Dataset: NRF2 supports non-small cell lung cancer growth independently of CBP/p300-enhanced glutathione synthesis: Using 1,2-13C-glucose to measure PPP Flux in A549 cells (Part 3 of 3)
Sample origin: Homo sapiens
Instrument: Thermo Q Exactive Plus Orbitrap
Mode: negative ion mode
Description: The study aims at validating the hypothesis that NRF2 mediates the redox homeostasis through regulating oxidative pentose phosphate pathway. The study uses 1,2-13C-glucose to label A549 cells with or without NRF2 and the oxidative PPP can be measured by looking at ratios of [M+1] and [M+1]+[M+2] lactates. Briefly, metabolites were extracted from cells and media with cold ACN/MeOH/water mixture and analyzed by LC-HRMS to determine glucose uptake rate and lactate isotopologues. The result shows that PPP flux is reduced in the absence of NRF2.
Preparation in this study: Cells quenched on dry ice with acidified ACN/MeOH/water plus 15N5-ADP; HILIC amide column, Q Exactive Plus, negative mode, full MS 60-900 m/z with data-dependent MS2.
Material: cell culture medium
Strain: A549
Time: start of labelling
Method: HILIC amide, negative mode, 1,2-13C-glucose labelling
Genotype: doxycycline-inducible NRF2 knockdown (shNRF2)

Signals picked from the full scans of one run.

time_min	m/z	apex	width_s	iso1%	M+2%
6.17	141.016	7.0e6	3	-	-
6.18	119.016	3.1e6	2	6	-
6.19	117.928	2.5e6	11	-	-
6.20	60.016	1.4e7	1	-	-
6.23	119.016	3.0e6	2	-	-
6.24	61.987	2.0e7	2	-	-
6.24	119.016	3.1e6	1	-	-
6.25	141.016	7.2e6	6	-	-
6.26	179.037	2.6e6	5	-	-
6.27	119.016	3.2e6	2	-	-
6.27	61.987	2.0e7	5	-	-
6.29	119.016	3.1e6	3	-	-
6.30	141.016	7.0e6	4	-	-
6.31	179.037	2.3e6	1	-	-
6.32	60.016	1.2e7	1	-	-
6.33	60.016	1.4e7	2	1	-
6.34	61.987	2.0e7	2	-	-
6.35	61.987	2.0e7	1	-	-
6.35	117.928	2.5e6	11	-	-
6.35	60.016	1.4e7	2	-	-
6.35	141.016	6.2e6	1	-	-
6.36	119.016	3.2e6	3	-	-
6.37	61.987	2.0e7	3	-	-
6.37	60.016	1.3e7	1	-	-
6.38	179.037	2.5e6	5	-	-
6.40	141.016	6.5e6	2	-	-
6.40	119.016	3.1e6	2	-	-
6.41	179.037	2.7e6	33	-	-
6.42	61.987	2.0e7	4	-	-
6.42	61.017	5.3e6	2	-	-
6.43	154.946	1.8e6	112	-	-
6.43	60.016	1.4e7	2	0	-
6.44	61.017	5.5e6	2	-	-
6.44	119.016	3.2e6	2	-	-
6.46	61.987	1.9e7	1	-	-
6.46	119.016	3.2e6	3	-	-
6.48	60.016	1.3e7	2	-	-
6.48	141.016	6.7e6	5	-	-
6.51	61.987	2.0e7	5	-	-
6.51	61.017	5.3e6	1	-	-
